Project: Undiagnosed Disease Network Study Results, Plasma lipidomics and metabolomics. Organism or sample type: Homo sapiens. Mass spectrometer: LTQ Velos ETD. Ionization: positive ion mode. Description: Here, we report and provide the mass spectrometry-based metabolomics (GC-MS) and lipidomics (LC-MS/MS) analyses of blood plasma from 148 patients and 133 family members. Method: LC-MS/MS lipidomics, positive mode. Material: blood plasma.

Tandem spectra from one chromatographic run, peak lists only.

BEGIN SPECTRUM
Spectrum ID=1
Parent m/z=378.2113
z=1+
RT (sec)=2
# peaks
361.187 : 1.000
99.019 : 0.568
360.287 : 0.552
157.016 : 0.519
113.070 : 0.462
97.118 : 0.416
115.043 : 0.364
141.137 : 0.287
101.120 : 0.251
111.079 : 0.250
END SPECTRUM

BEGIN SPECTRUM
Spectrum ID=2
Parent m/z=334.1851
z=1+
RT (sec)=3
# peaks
317.249 : 1.000
171.157 : 0.349
316.263 : 0.329
169.143 : 0.293
113.151 : 0.259
101.137 : 0.239
115.103 : 0.225
167.156 : 0.157
299.224 : 0.151
157.139 : 0.133
END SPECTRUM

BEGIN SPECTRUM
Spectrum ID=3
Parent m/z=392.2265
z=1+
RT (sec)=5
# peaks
375.171 : 1.000
374.172 : 0.510
357.255 : 0.331
157.011 : 0.284
99.102 : 0.246
113.088 : 0.216
97.125 : 0.149
262.140 : 0.115
341.176 : 0.113
111.117 : 0.108
END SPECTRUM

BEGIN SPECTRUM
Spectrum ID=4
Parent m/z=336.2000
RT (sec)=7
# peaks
318.214 : 1.000
319.228 : 0.370
276.236 : 0.192
101.075 : 0.182
301.063 : 0.156
123.121 : 0.102
299.901 : 0.093
248.068 : 0.087
115.093 : 0.086
222.121 : 0.084
END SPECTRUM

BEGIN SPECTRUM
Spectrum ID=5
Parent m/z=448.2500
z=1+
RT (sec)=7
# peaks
431.201 : 1.000
413.135 : 0.432
318.147 : 0.363
430.513 : 0.302
169.111 : 0.248
371.164 : 0.176
115.055 : 0.141
157.087 : 0.137
109.042 : 0.126
97.059 : 0.120
END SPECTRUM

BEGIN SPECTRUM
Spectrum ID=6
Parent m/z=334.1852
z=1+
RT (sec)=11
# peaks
317.123 : 1.000
334.183 : 0.893
316.190 : 0.462
101.072 : 0.332
115.135 : 0.273
97.004 : 0.269
113.135 : 0.268
171.208 : 0.244
109.141 : 0.226
99.054 : 0.192
END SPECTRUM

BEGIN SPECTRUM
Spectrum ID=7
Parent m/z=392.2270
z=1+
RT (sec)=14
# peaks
375.166 : 1.000
374.254 : 0.519
357.256 : 0.349
99.070 : 0.333
113.038 : 0.319
157.092 : 0.195
97.109 : 0.141
123.099 : 0.137
115.043 : 0.136
341.197 : 0.108
END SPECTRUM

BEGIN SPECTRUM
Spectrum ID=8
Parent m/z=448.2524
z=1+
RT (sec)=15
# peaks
431.206 : 1.000
318.201 : 0.383
430.291 : 0.334
413.189 : 0.288
169.113 : 0.259
448.252 : 0.232
115.055 : 0.181
97.059 : 0.151
157.154 : 0.150
109.067 : 0.149
END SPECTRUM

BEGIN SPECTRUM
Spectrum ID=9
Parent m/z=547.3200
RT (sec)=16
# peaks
529.300 : 1.000
530.277 : 0.655
417.343 : 0.478
487.223 : 0.320
512.393 : 0.258
503.455 : 0.235
489.387 : 0.201
459.380 : 0.192
538.669 : 0.125
343.356 : 0.116
END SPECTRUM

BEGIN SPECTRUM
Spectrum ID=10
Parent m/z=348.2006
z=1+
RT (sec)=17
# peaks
331.210 : 1.000
348.205 : 0.720
330.236 : 0.361
313.172 : 0.240
285.186 : 0.097
169.097 : 0.084
113.110 : 0.078
297.093 : 0.071
97.031 : 0.063
109.096 : 0.059
END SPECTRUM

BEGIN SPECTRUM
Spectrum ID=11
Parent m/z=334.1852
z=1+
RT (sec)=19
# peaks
317.200 : 1.000
316.191 : 0.497
101.032 : 0.282
97.055 : 0.282
171.101 : 0.271
299.049 : 0.237
169.147 : 0.223
115.070 : 0.216
157.046 : 0.209
113.002 : 0.203
END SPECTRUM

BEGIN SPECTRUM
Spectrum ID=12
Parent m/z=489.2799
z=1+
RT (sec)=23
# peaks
489.282 : 1.000
480.834 : 0.559
471.275 : 0.500
472.318 : 0.429
359.056 : 0.117
453.293 : 0.104
454.282 : 0.095
429.222 : 0.084
391.276 : 0.083
443.243 : 0.067
END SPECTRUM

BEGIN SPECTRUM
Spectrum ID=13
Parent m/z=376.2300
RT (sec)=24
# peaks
359.176 : 1.000
157.016 : 0.575
341.154 : 0.466
99.048 : 0.381
358.283 : 0.199
97.035 : 0.142
298.982 : 0.094
113.064 : 0.090
111.124 : 0.084
123.123 : 0.070
END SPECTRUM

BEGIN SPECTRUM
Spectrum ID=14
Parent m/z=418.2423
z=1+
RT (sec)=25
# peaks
401.207 : 1.000
402.196 : 0.687
359.185 : 0.188
383.293 : 0.178
361.276 : 0.111
123.116 : 0.107
384.323 : 0.101
373.262 : 0.094
127.130 : 0.090
342.274 : 0.086
END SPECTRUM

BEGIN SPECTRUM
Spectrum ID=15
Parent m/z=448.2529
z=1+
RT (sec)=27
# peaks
431.182 : 1.000
318.236 : 0.337
169.061 : 0.288
430.335 : 0.255
413.210 : 0.243
115.026 : 0.168
123.091 : 0.147
141.003 : 0.137
99.035 : 0.131
157.119 : 0.124
END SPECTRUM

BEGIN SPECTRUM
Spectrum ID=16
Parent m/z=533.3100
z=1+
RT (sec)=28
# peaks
524.814 : 1.000
515.360 : 0.963
516.372 : 0.795
403.258 : 0.470
498.353 : 0.368
473.307 : 0.316
475.421 : 0.252
521.986 : 0.191
255.161 : 0.190
445.237 : 0.186
END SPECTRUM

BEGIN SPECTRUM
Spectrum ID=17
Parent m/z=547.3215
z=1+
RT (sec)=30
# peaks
529.237 : 1.000
530.256 : 0.582
417.279 : 0.495
487.234 : 0.255
512.396 : 0.254
489.329 : 0.185
459.281 : 0.176
471.389 : 0.173
448.998 : 0.165
473.320 : 0.148
END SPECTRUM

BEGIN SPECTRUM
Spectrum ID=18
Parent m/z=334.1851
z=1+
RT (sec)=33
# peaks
317.151 : 1.000
316.199 : 0.566
171.148 : 0.283
101.065 : 0.261
169.167 : 0.258
113.031 : 0.231
97.111 : 0.218
299.155 : 0.208
115.038 : 0.207
123.048 : 0.176
END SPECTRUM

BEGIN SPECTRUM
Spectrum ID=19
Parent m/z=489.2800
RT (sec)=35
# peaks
471.209 : 1.000
480.847 : 0.831
472.230 : 0.757
454.240 : 0.301
429.224 : 0.204
431.324 : 0.197
401.164 : 0.175
255.128 : 0.160
453.212 : 0.144
359.227 : 0.142
END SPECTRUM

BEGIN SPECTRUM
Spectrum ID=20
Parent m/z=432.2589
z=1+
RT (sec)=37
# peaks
416.275 : 1.000
415.234 : 0.796
398.250 : 0.175
321.041 : 0.163
397.353 : 0.125
375.330 : 0.113
373.246 : 0.112
387.351 : 0.111
345.216 : 0.079
389.217 : 0.077
END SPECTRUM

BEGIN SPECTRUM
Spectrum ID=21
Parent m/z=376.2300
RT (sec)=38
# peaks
359.140 : 1.000
157.030 : 0.530
99.034 : 0.389
341.122 : 0.351
358.336 : 0.178
115.037 : 0.099
97.069 : 0.097
113.091 : 0.072
169.067 : 0.072
123.067 : 0.065
END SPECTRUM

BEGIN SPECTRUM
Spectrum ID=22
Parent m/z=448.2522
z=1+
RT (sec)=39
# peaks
431.232 : 1.000
318.202 : 0.320
413.077 : 0.308
430.383 : 0.307
169.066 : 0.234
99.111 : 0.164
115.151 : 0.157
157.127 : 0.135
97.089 : 0.123
123.074 : 0.119
END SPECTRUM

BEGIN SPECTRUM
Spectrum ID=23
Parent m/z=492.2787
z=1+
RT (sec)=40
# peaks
475.233 : 1.000
474.394 : 0.795
457.344 : 0.410
432.330 : 0.348
362.231 : 0.329
157.152 : 0.240
473.470 : 0.197
123.102 : 0.193
111.063 : 0.185
113.085 : 0.166
END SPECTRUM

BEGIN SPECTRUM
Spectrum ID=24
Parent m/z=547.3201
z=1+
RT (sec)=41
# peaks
529.282 : 1.000
530.289 : 0.798
417.339 : 0.470
512.261 : 0.376
489.268 : 0.183
487.261 : 0.169
459.297 : 0.161
503.204 : 0.156
511.521 : 0.149
361.340 : 0.140
END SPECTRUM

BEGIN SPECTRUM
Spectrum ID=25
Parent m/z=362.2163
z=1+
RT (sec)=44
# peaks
345.184 : 1.000
362.219 : 0.510
344.299 : 0.267
99.079 : 0.232
157.062 : 0.187
97.057 : 0.157
111.074 : 0.136
113.067 : 0.120
123.067 : 0.112
115.114 : 0.090
END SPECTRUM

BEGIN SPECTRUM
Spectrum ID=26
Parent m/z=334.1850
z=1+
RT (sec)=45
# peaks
317.150 : 1.000
316.158 : 0.486
171.118 : 0.306
115.121 : 0.288
169.051 : 0.267
299.104 : 0.247
157.146 : 0.243
111.146 : 0.224
99.126 : 0.159
113.056 : 0.159
END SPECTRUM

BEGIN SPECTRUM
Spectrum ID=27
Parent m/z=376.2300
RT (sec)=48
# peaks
359.163 : 1.000
157.023 : 0.490
99.043 : 0.320
341.203 : 0.320
358.395 : 0.165
97.041 : 0.117
123.084 : 0.078
299.196 : 0.073
113.131 : 0.072
169.120 : 0.071
END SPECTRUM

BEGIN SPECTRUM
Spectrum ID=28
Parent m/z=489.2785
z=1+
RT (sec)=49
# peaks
489.282 : 1.000
471.293 : 0.620
472.377 : 0.486
480.883 : 0.389
359.250 : 0.145
429.218 : 0.113
431.264 : 0.099
401.253 : 0.078
412.279 : 0.078
454.364 : 0.077
END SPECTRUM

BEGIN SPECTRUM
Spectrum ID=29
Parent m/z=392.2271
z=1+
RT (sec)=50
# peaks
375.156 : 1.000
374.280 : 0.631
113.045 : 0.276
357.210 : 0.246
157.072 : 0.234
97.074 : 0.227
99.119 : 0.199
115.116 : 0.176
329.154 : 0.166
123.134 : 0.159
END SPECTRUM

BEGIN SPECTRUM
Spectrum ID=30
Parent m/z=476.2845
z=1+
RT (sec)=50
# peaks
459.177 : 1.000
460.239 : 0.735
417.244 : 0.229
442.281 : 0.183
347.159 : 0.127
441.255 : 0.094
419.225 : 0.093
403.237 : 0.087
389.262 : 0.079
363.133 : 0.076
END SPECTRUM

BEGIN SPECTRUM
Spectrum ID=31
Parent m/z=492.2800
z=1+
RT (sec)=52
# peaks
475.241 : 1.000
492.276 : 0.880
474.388 : 0.750
457.060 : 0.482
432.174 : 0.451
362.233 : 0.427
112.997 : 0.205
123.146 : 0.194
157.065 : 0.167
415.215 : 0.166
END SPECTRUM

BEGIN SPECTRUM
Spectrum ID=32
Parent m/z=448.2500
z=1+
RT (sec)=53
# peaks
431.181 : 1.000
318.196 : 0.365
430.390 : 0.339
169.021 : 0.315
413.102 : 0.279
371.165 : 0.168
157.059 : 0.167
99.017 : 0.160
115.044 : 0.146
123.082 : 0.139
END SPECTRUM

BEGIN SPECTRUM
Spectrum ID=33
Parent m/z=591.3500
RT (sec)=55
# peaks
573.431 : 1.000
461.387 : 0.600
574.357 : 0.420
531.281 : 0.400
556.352 : 0.360
533.442 : 0.266
503.283 : 0.222
572.723 : 0.213
515.359 : 0.187
387.197 : 0.175
END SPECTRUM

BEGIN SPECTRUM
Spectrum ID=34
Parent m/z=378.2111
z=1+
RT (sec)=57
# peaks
361.115 : 1.000
98.993 : 0.672
360.209 : 0.660
157.065 : 0.612
115.088 : 0.585
248.225 : 0.553
97.124 : 0.547
141.049 : 0.386
343.108 : 0.283
142.116 : 0.242
END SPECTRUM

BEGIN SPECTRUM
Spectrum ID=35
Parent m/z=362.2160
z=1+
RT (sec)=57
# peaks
345.183 : 1.000
97.092 : 0.217
157.137 : 0.198
99.079 : 0.192
101.051 : 0.172
327.023 : 0.161
113.061 : 0.148
123.135 : 0.109
115.094 : 0.097
232.193 : 0.077
END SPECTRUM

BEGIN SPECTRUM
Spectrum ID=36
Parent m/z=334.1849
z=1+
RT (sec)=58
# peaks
317.124 : 1.000
316.192 : 0.476
101.068 : 0.317
169.161 : 0.274
97.059 : 0.269
171.172 : 0.227
157.125 : 0.225
299.178 : 0.216
115.121 : 0.213
113.054 : 0.205
END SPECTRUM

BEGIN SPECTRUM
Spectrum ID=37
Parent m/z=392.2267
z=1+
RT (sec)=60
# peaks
375.144 : 1.000
374.242 : 0.528
357.130 : 0.306
113.048 : 0.266
99.028 : 0.252
157.057 : 0.184
97.116 : 0.162
111.118 : 0.134
332.134 : 0.126
101.081 : 0.123
END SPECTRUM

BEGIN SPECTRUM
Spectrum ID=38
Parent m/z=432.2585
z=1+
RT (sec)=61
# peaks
416.262 : 1.000
415.210 : 0.668
373.247 : 0.121
397.408 : 0.119
398.297 : 0.100
323.069 : 0.076
320.869 : 0.076
375.247 : 0.075
389.268 : 0.075
382.296 : 0.068
END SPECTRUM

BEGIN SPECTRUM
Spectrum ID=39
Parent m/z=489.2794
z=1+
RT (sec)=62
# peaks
471.219 : 1.000
472.206 : 0.932
480.754 : 0.727
359.068 : 0.305
429.218 : 0.245
454.246 : 0.240
401.303 : 0.189
431.246 : 0.184
415.166 : 0.175
453.096 : 0.140
END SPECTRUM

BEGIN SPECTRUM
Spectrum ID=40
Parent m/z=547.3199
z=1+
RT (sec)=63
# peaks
529.292 : 1.000
417.283 : 0.684
530.420 : 0.644
487.354 : 0.304
489.313 : 0.261
512.360 : 0.209
511.241 : 0.140
459.282 : 0.138
471.305 : 0.132
343.219 : 0.123
END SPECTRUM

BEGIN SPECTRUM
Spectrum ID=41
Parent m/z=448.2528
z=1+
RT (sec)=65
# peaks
431.249 : 1.000
318.201 : 0.337
413.263 : 0.262
430.407 : 0.249
169.115 : 0.233
157.083 : 0.185
115.099 : 0.182
99.138 : 0.151
113.076 : 0.143
123.082 : 0.136
END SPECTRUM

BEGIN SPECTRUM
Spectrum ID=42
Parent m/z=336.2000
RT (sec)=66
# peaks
318.169 : 1.000
319.160 : 0.489
278.242 : 0.145
204.210 : 0.123
300.250 : 0.116
301.122 : 0.108
123.151 : 0.105
115.074 : 0.105
290.249 : 0.096
294.225 : 0.095
END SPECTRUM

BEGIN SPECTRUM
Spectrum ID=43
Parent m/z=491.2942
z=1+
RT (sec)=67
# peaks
475.206 : 1.000
474.267 : 0.801
362.198 : 0.438
432.224 : 0.365
457.239 : 0.348
123.045 : 0.239
157.113 : 0.220
113.083 : 0.160
111.147 : 0.138
415.280 : 0.132
END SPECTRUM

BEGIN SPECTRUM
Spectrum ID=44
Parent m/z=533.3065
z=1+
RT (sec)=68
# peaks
515.282 : 1.000
524.856 : 0.659
516.378 : 0.490
473.330 : 0.259
475.276 : 0.256
498.292 : 0.242
403.347 : 0.226
445.243 : 0.185
489.124 : 0.160
435.080 : 0.149
END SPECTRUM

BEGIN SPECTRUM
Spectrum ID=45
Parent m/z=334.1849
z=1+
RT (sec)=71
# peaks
317.294 : 1.000
316.246 : 0.541
101.063 : 0.364
97.136 : 0.310
171.119 : 0.260
115.088 : 0.250
157.144 : 0.220
167.124 : 0.209
149.141 : 0.157
169.172 : 0.155
END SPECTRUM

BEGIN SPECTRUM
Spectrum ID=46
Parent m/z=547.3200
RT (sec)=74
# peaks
529.202 : 1.000
530.293 : 0.805
417.263 : 0.505
512.333 : 0.273
489.375 : 0.251
503.361 : 0.172
459.401 : 0.165
487.389 : 0.160
253.225 : 0.128
501.452 : 0.122
END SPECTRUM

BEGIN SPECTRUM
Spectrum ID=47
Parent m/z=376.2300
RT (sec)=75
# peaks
359.156 : 1.000
157.057 : 0.496
99.023 : 0.342
341.175 : 0.326
358.296 : 0.176
113.091 : 0.098
97.048 : 0.096
299.164 : 0.084
115.119 : 0.082
123.146 : 0.069
END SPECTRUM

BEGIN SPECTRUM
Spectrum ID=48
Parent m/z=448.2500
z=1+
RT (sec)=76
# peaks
431.191 : 1.000
318.159 : 0.405
413.150 : 0.313
169.058 : 0.256
430.355 : 0.241
115.030 : 0.196
97.039 : 0.167
99.049 : 0.152
157.056 : 0.129
141.152 : 0.119
END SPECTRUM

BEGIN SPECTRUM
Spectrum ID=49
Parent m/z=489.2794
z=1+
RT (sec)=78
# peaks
480.838 : 1.000
471.246 : 0.996
472.227 : 0.931
429.161 : 0.290
359.287 : 0.285
401.144 : 0.212
412.280 : 0.207
454.314 : 0.200
357.253 : 0.157
431.298 : 0.147
END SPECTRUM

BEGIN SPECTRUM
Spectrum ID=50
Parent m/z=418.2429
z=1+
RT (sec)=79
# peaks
401.189 : 1.000
402.286 : 0.527
359.223 : 0.223
384.248 : 0.151
345.344 : 0.110
331.187 : 0.086
375.202 : 0.083
383.296 : 0.081
342.247 : 0.075
357.286 : 0.069
END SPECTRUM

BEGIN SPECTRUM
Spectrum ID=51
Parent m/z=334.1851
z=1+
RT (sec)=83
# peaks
334.188 : 1.000
317.154 : 0.934
316.214 : 0.656
169.089 : 0.367
171.122 : 0.335
101.087 : 0.261
157.092 : 0.252
99.093 : 0.234
113.133 : 0.207
115.040 : 0.197
END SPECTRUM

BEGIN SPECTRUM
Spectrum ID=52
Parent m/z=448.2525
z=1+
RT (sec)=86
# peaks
431.214 : 1.000
318.144 : 0.354
413.264 : 0.318
169.167 : 0.300
430.315 : 0.299
157.118 : 0.174
109.114 : 0.158
115.028 : 0.148
123.049 : 0.145
99.058 : 0.144
END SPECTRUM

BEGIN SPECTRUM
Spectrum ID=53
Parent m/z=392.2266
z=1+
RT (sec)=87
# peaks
375.228 : 1.000
374.210 : 0.546
357.122 : 0.360
99.003 : 0.327
157.052 : 0.311
113.070 : 0.300
97.036 : 0.211
115.103 : 0.150
111.076 : 0.126
329.120 : 0.116
END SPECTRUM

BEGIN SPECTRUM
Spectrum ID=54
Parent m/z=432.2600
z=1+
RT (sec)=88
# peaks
415.219 : 1.000
397.207 : 0.122
414.423 : 0.110
113.082 : 0.062
302.213 : 0.056
381.243 : 0.049
99.086 : 0.048
157.166 : 0.047
355.245 : 0.047
415.867 : 0.044
END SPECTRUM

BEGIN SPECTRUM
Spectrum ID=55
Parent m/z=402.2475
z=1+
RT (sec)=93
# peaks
385.232 : 1.000
386.261 : 0.981
329.181 : 0.310
357.345 : 0.237
343.123 : 0.216
345.330 : 0.207
283.274 : 0.187
123.119 : 0.166
255.082 : 0.153
326.108 : 0.134
END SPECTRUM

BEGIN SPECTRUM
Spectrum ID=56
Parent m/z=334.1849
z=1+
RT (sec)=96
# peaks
317.178 : 1.000
316.223 : 0.571
101.135 : 0.355
171.163 : 0.301
113.048 : 0.275
169.115 : 0.265
115.076 : 0.217
157.102 : 0.207
109.112 : 0.180
299.258 : 0.171
END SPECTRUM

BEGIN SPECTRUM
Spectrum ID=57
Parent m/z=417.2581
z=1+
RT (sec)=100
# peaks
401.220 : 1.000
400.464 : 0.289
383.143 : 0.264
341.257 : 0.172
157.082 : 0.111
113.147 : 0.090
358.273 : 0.082
139.088 : 0.066
97.101 : 0.057
373.251 : 0.056
END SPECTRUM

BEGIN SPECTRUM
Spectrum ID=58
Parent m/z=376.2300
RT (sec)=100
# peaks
359.147 : 1.000
157.082 : 0.481
341.157 : 0.344
99.027 : 0.310
358.296 : 0.161
97.034 : 0.111
113.064 : 0.079
299.140 : 0.069
115.114 : 0.067
123.052 : 0.066
END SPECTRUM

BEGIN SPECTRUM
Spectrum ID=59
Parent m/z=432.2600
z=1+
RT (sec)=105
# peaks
415.198 : 1.000
397.181 : 0.110
381.170 : 0.057
113.147 : 0.052
302.272 : 0.049
157.020 : 0.042
END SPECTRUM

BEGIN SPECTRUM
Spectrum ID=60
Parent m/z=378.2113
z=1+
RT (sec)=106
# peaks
361.197 : 1.000
360.187 : 0.597
157.174 : 0.505
99.019 : 0.495
115.063 : 0.491
97.112 : 0.459
113.024 : 0.397
101.098 : 0.389
248.183 : 0.343
318.205 : 0.321
END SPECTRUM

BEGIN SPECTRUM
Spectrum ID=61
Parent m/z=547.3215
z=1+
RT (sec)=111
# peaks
529.290 : 1.000
530.267 : 0.793
417.265 : 0.607
487.359 : 0.270
489.341 : 0.234
512.285 : 0.199
503.174 : 0.183
459.411 : 0.176
449.119 : 0.160
511.349 : 0.144
END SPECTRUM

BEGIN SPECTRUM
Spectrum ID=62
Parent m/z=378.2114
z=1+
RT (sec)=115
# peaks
361.221 : 1.000
360.136 : 0.686
99.027 : 0.630
115.107 : 0.548
157.117 : 0.397
141.132 : 0.387
113.027 : 0.384
123.004 : 0.355
248.194 : 0.306
142.101 : 0.256
END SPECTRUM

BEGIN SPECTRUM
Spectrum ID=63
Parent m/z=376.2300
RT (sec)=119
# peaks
359.190 : 1.000
157.053 : 0.417
99.024 : 0.310
341.142 : 0.293
358.303 : 0.174
113.129 : 0.121
97.047 : 0.107
169.167 : 0.082
299.200 : 0.063
109.093 : 0.058
END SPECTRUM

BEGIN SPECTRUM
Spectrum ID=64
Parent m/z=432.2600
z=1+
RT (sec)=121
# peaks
415.287 : 1.000
397.184 : 0.126
414.365 : 0.081
99.087 : 0.053
381.320 : 0.053
113.078 : 0.052
302.282 : 0.048
355.238 : 0.048
END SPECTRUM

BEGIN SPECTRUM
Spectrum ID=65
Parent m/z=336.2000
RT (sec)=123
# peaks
318.254 : 1.000
319.247 : 0.375
301.190 : 0.168
123.129 : 0.167
276.192 : 0.141
278.225 : 0.128
300.220 : 0.109
115.098 : 0.101
277.048 : 0.081
290.146 : 0.076
END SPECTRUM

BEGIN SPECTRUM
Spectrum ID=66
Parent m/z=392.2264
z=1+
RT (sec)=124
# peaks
375.167 : 1.000
374.270 : 0.613
357.166 : 0.289
99.033 : 0.277
113.111 : 0.252
157.047 : 0.234
97.021 : 0.143
111.095 : 0.136
332.253 : 0.133
329.301 : 0.125
END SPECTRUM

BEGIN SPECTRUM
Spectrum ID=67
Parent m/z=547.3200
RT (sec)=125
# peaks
547.313 : 1.000
529.200 : 0.670
530.264 : 0.429
512.336 : 0.272
417.303 : 0.245
487.306 : 0.231
489.273 : 0.161
503.387 : 0.117
449.154 : 0.114
538.860 : 0.102
END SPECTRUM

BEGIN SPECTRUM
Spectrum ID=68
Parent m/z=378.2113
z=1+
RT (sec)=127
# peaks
361.214 : 1.000
378.213 : 0.910
98.994 : 0.496
157.143 : 0.485
360.331 : 0.481
115.128 : 0.373
113.016 : 0.340
111.096 : 0.334
248.125 : 0.304
141.177 : 0.253
END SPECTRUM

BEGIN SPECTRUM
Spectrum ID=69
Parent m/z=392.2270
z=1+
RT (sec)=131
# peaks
375.127 : 1.000
374.165 : 0.376
357.171 : 0.343
157.072 : 0.236
113.147 : 0.228
99.019 : 0.211
341.272 : 0.138
115.097 : 0.115
97.067 : 0.109
127.035 : 0.104
END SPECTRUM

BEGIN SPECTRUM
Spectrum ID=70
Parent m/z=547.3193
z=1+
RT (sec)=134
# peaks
529.323 : 1.000
530.240 : 0.598
538.628 : 0.501
417.116 : 0.404
512.314 : 0.262
459.257 : 0.174
487.249 : 0.159
449.064 : 0.151
427.201 : 0.120
470.348 : 0.111
END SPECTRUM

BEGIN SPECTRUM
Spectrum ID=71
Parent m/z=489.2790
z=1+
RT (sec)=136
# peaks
480.752 : 1.000
471.341 : 0.831
472.251 : 0.623
454.270 : 0.198
470.663 : 0.180
359.298 : 0.147
453.289 : 0.144
429.151 : 0.129
445.323 : 0.112
443.326 : 0.090
END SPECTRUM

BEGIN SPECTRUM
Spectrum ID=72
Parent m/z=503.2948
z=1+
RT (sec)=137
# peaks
485.334 : 1.000
486.212 : 0.786
494.883 : 0.496
373.174 : 0.252
468.226 : 0.227
471.210 : 0.223
415.290 : 0.214
459.234 : 0.178
494.269 : 0.178
443.141 : 0.151
END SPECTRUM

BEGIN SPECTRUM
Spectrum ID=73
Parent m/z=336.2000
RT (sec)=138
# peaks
318.211 : 1.000
319.153 : 0.508
301.232 : 0.164
300.278 : 0.096
115.156 : 0.091
290.221 : 0.091
276.219 : 0.089
101.119 : 0.082
164.145 : 0.079
113.125 : 0.077
END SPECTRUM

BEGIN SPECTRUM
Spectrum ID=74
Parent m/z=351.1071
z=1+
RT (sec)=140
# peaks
333.191 : 1.000
293.145 : 0.125
123.119 : 0.108
315.256 : 0.097
251.239 : 0.091
235.167 : 0.083
305.268 : 0.079
137.135 : 0.071
291.300 : 0.069
163.147 : 0.065
END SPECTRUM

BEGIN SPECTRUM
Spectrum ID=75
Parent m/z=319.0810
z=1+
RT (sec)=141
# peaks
301.185 : 1.000
302.133 : 0.606
177.075 : 0.154
99.108 : 0.146
283.260 : 0.130
157.016 : 0.120
259.185 : 0.113
223.118 : 0.108
300.146 : 0.095
273.155 : 0.094
END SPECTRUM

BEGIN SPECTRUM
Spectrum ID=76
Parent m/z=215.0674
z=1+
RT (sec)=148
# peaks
119.094 : 1.000
101.066 : 0.247
83.092 : 0.180
165.005 : 0.118
97.020 : 0.100
71.100 : 0.063
197.057 : 0.050
END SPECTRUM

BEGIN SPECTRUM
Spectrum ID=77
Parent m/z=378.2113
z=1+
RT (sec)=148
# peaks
361.159 : 1.000
261.056 : 0.981
360.255 : 0.731
113.061 : 0.579
99.057 : 0.551
115.066 : 0.513
248.205 : 0.500
141.103 : 0.421
157.169 : 0.405
97.050 : 0.340
END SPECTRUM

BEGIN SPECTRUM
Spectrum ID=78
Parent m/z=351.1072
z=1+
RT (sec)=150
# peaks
333.146 : 1.000
293.222 : 0.421
315.209 : 0.361
123.069 : 0.235
323.281 : 0.182
218.215 : 0.087
307.287 : 0.077
291.313 : 0.071
237.221 : 0.069
231.279 : 0.066
END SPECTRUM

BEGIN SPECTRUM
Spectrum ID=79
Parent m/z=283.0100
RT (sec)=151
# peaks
177.131 : 1.000
133.069 : 0.955
89.078 : 0.614
265.114 : 0.365
195.137 : 0.202
239.154 : 0.144
221.139 : 0.137
237.179 : 0.044
123.147 : 0.041
END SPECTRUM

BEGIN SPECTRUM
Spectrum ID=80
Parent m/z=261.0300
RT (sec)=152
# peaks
228.980 : 1.000
183.026 : 0.935
END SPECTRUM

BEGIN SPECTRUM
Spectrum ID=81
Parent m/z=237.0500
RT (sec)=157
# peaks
219.147 : 1.000
205.006 : 0.363
179.199 : 0.201
177.229 : 0.161
123.118 : 0.148
191.227 : 0.119
195.184 : 0.119
201.252 : 0.075
119.093 : 0.068
193.156 : 0.055
END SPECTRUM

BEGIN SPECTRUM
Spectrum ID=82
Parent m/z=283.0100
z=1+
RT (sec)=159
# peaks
177.143 : 1.000
133.140 : 0.797
265.259 : 0.650
89.062 : 0.545
195.121 : 0.252
209.081 : 0.122
123.027 : 0.119
239.213 : 0.114
221.194 : 0.093
237.202 : 0.071
END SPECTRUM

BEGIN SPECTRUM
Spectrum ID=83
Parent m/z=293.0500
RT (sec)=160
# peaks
260.990 : 1.000
215.037 : 0.915
275.045 : 0.709
197.065 : 0.416
242.995 : 0.141
233.123 : 0.093
205.067 : 0.076
128.925 : 0.072
235.071 : 0.051
END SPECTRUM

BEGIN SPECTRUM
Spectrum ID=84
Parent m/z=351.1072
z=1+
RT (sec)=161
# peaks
291.102 : 1.000
333.282 : 0.824
268.965 : 0.771
237.099 : 0.580
293.184 : 0.497
263.159 : 0.452
251.060 : 0.426
306.142 : 0.330
249.220 : 0.241
277.256 : 0.237
END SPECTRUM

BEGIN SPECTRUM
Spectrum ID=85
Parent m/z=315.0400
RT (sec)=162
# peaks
270.107 : 1.000
124.071 : 0.397
176.064 : 0.329
283.021 : 0.173
215.135 : 0.138
224.112 : 0.111
144.153 : 0.070
241.173 : 0.049
END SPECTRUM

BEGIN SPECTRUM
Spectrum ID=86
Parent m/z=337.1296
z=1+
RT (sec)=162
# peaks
237.132 : 1.000
263.098 : 0.430
276.104 : 0.105
319.178 : 0.060
277.151 : 0.046
END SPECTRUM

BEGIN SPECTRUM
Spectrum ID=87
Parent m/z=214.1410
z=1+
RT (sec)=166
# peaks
214.139 : 1.000
171.152 : 0.165
196.119 : 0.083
197.113 : 0.077
185.144 : 0.045
186.069 : 0.035
168.170 : 0.032
172.188 : 0.018
182.179 : 0.016
179.224 : 0.016
END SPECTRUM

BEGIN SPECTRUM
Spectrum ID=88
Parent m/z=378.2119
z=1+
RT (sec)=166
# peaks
378.215 : 1.000
99.044 : 0.148
97.064 : 0.091
115.075 : 0.082
318.140 : 0.069
360.256 : 0.069
239.152 : 0.066
141.092 : 0.066
101.059 : 0.065
256.894 : 0.064
END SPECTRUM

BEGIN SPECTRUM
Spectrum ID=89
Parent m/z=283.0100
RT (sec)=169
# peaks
265.170 : 1.000
177.122 : 0.481
133.067 : 0.307
195.219 : 0.237
209.079 : 0.217
223.123 : 0.180
237.253 : 0.166
123.129 : 0.161
225.095 : 0.129
205.096 : 0.114
END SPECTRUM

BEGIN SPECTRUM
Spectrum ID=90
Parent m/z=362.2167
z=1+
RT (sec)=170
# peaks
345.152 : 1.000
344.229 : 0.316
99.017 : 0.193
157.059 : 0.141
113.049 : 0.135
327.200 : 0.125
101.131 : 0.121
280.867 : 0.111
123.068 : 0.101
97.121 : 0.100
END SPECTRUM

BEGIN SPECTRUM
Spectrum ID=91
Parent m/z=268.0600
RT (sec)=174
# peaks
205.074 : 1.000
251.193 : 0.142
250.153 : 0.127
END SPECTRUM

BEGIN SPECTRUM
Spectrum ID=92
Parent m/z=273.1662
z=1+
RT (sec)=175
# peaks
255.174 : 1.000
256.096 : 0.409
215.187 : 0.219
227.205 : 0.215
231.190 : 0.194
245.188 : 0.132
213.209 : 0.100
173.109 : 0.096
241.065 : 0.090
242.807 : 0.071
END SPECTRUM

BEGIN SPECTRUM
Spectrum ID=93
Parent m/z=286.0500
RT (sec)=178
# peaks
286.051 : 1.000
205.070 : 0.423
206.074 : 0.235
220.057 : 0.043
207.076 : 0.038
221.061 : 0.021
END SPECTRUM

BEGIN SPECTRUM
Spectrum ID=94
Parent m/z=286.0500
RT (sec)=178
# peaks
269.237 : 1.000
268.250 : 0.851
227.149 : 0.162
241.151 : 0.126
240.144 : 0.124
267.265 : 0.113
205.096 : 0.102
109.933 : 0.076
168.961 : 0.069
244.046 : 0.067
END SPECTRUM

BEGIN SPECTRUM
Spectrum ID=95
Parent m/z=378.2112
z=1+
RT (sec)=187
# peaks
361.193 : 1.000
360.315 : 0.933
99.033 : 0.887
157.169 : 0.524
97.100 : 0.475
113.134 : 0.452
101.131 : 0.411
248.137 : 0.375
115.084 : 0.354
123.087 : 0.324
END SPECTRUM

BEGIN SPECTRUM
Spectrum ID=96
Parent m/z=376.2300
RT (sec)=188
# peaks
359.160 : 1.000
157.050 : 0.418
341.147 : 0.388
99.054 : 0.351
358.353 : 0.270
97.061 : 0.109
113.058 : 0.098
299.128 : 0.084
141.141 : 0.072
123.084 : 0.068
END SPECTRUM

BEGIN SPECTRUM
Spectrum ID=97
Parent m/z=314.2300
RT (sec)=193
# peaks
314.234 : 1.000
255.121 : 0.435
297.132 : 0.138
296.187 : 0.090
85.030 : 0.084
153.126 : 0.034
268.098 : 0.017
END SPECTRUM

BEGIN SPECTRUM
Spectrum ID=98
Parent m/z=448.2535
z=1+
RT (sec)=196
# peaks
431.249 : 1.000
430.376 : 0.389
318.201 : 0.326
413.190 : 0.326
169.070 : 0.248
115.061 : 0.198
99.025 : 0.170
157.064 : 0.151
141.082 : 0.139
113.130 : 0.132
END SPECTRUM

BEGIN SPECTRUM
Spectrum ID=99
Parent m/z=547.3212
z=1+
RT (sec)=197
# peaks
529.487 : 1.000
530.336 : 0.686
417.338 : 0.375
487.231 : 0.370
512.280 : 0.269
528.785 : 0.251
489.403 : 0.213
503.304 : 0.179
515.324 : 0.162
511.380 : 0.133
END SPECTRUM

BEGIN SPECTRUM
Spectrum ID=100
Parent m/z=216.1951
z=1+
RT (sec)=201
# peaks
199.207 : 1.000
158.083 : 0.268
175.151 : 0.148
104.015 : 0.104
187.194 : 0.069
142.156 : 0.068
169.969 : 0.056
END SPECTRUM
